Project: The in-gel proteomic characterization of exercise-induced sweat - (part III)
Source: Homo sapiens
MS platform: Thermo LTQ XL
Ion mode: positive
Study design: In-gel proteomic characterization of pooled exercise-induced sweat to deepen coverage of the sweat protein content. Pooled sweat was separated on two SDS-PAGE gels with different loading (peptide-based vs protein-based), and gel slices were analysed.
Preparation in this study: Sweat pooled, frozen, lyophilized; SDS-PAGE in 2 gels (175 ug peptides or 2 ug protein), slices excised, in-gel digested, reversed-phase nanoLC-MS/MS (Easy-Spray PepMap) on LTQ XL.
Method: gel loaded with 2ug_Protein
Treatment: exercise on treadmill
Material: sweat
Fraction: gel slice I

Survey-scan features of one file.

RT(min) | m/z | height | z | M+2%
5.89 | 907.258 | 5.4e2 | - | -
5.96 | 873.201 | 5.9e2 | - | -
6.02 | 492.051 | 6.8e2 | - | -
6.02 | 388.893 | 6.5e2 | - | -
6.02 | 893.229 | 5.7e2 | - | -
6.02 | 638.092 | 5.7e2 | - | -
6.02 | 373.321 | 5.3e2 | - | -
6.08 | 449.094 | 4.7e2 | - | -
6.14 | 395.349 | 8.0e2 | - | -
6.22 | 355.090 | 7.0e2 | - | -
6.28 | 358.889 | 7.9e2 | - | -
6.28 | 1039.271 | 6.2e2 | - | -
6.51 | 431.099 | 8.7e2 | - | -
6.51 | 447.130 | 4.7e2 | - | -
6.64 | 393.408 | 5.2e2 | - | -
6.64 | 757.244 | 4.4e2 | - | -
6.69 | 638.092 | 5.1e2 | - | -
6.82 | 800.182 | 6.3e2 | - | -
6.82 | 1037.269 | 5.8e2 | - | -
6.96 | 366.139 | 2.3e3 | - | -
6.96 | 384.149 | 1.8e3 | - | -
6.96 | 654.140 | 7.5e2 | - | -
6.96 | 375.094 | 7.4e2 | - | -
6.96 | 359.042 | 6.6e2 | - | -
6.96 | 367.992 | 5.8e2 | - | -
6.96 | 711.111 | 4.9e2 | - | -
7.10 | 369.372 | 6.9e2 | - | -
7.17 | 379.393 | 5.6e2 | - | -
7.21 | 429.893 | 7.1e2 | - | -
7.21 | 437.211 | 6.9e2 | - | -
7.21 | 373.321 | 5.5e2 | - | -
7.26 | 406.131 | 7.2e3 | - | -
7.26 | 452.879 | 1.3e3 | - | -
7.26 | 390.136 | 1.3e3 | - | -
7.35 | 388.121 | 7.4e3 | - | -
7.35 | 404.116 | 1.6e3 | - | -
7.35 | 366.174 | 1.2e3 | - | -
7.35 | 376.899 | 8.3e2 | - | -
7.35 | 682.227 | 7.9e2 | - | -
7.35 | 541.119 | 7.4e2 | - | -
7.44 | 413.265 | 4.1e3 | - | -
7.44 | 441.296 | 1.6e3 | - | -
7.48 | 393.297 | 9.5e3 | 1 | -
7.48 | 893.230 | 7.0e2 | - | -
7.53 | 414.269 | 1.0e3 | - | -
7.77 | 677.889 | 1.7e3 | - | -
7.90 | 950.812 | 2.4e3 | - | -
7.90 | 451.871 | 2.2e3 | - | -
7.90 | 467.885 | 1.0e3 | - | -
8.03 | 597.922 | 5.2e3 | - | -
8.03 | 537.878 | 2.9e3 | - | -
8.03 | 720.848 | 2.7e3 | - | -
8.03 | 603.863 | 2.2e3 | - | -
8.03 | 569.884 | 2.0e3 | - | -
8.03 | 827.842 | 1.9e3 | - | -
8.03 | 926.875 | 1.5e3 | - | -
8.03 | 543.942 | 1.5e3 | - | -
8.03 | 941.888 | 1.3e3 | - | -
8.16 | 563.926 | 2.7e3 | - | -
8.16 | 489.868 | 1.7e3 | - | -
8.16 | 722.888 | 1.5e3 | - | -
8.16 | 671.886 | 1.5e3 | - | -
8.16 | 454.960 | 1.4e3 | - | -
8.29 | 700.869 | 2.5e3 | - | -
8.29 | 863.849 | 2.2e3 | - | -
8.29 | 874.838 | 1.3e3 | - | -
8.42 | 706.801 | 2.7e3 | - | -
8.42 | 390.978 | 2.1e3 | - | -
8.42 | 728.884 | 2.1e3 | - | -
8.42 | 852.854 | 2.0e3 | - | -
8.42 | 682.816 | 1.9e3 | - | -
8.42 | 856.853 | 1.7e3 | - | -
8.42 | 844.863 | 1.7e3 | - | -
8.42 | 1329.806 | 1.7e3 | - | -
8.42 | 360.913 | 1.6e3 | - | -
8.42 | 705.861 | 1.4e3 | - | -
8.42 | 556.887 | 1.4e3 | - | -
8.42 | 851.846 | 1.3e3 | - | -
8.55 | 850.808 | 1.5e3 | - | -
8.55 | 438.965 | 1.4e3 | - | -
8.55 | 431.916 | 1.4e3 | - | -
8.68 | 841.836 | 1.9e3 | - | -
8.68 | 735.846 | 1.9e3 | - | -
8.68 | 1058.885 | 1.6e3 | - | -
8.68 | 599.901 | 1.6e3 | - | -
8.68 | 513.954 | 1.4e3 | - | -
8.68 | 694.849 | 1.1e3 | - | -
8.81 | 791.873 | 1.9e3 | - | -
8.81 | 691.872 | 1.4e3 | - | -
8.81 | 1066.805 | 1.4e3 | - | -
8.81 | 486.970 | 1.0e3 | - | -
8.93 | 861.805 | 2.1e3 | - | -
8.93 | 719.866 | 1.8e3 | - | -
8.93 | 471.987 | 1.4e3 | - | -
8.93 | 824.860 | 1.4e3 | - | -
8.93 | 486.921 | 9.1e2 | - | -
9.06 | 564.968 | 9.7e3 | - | -
9.06 | 458.956 | 2.3e3 | - | -
9.06 | 818.868 | 2.3e3 | - | -
9.06 | 448.063 | 2.0e3 | - | -
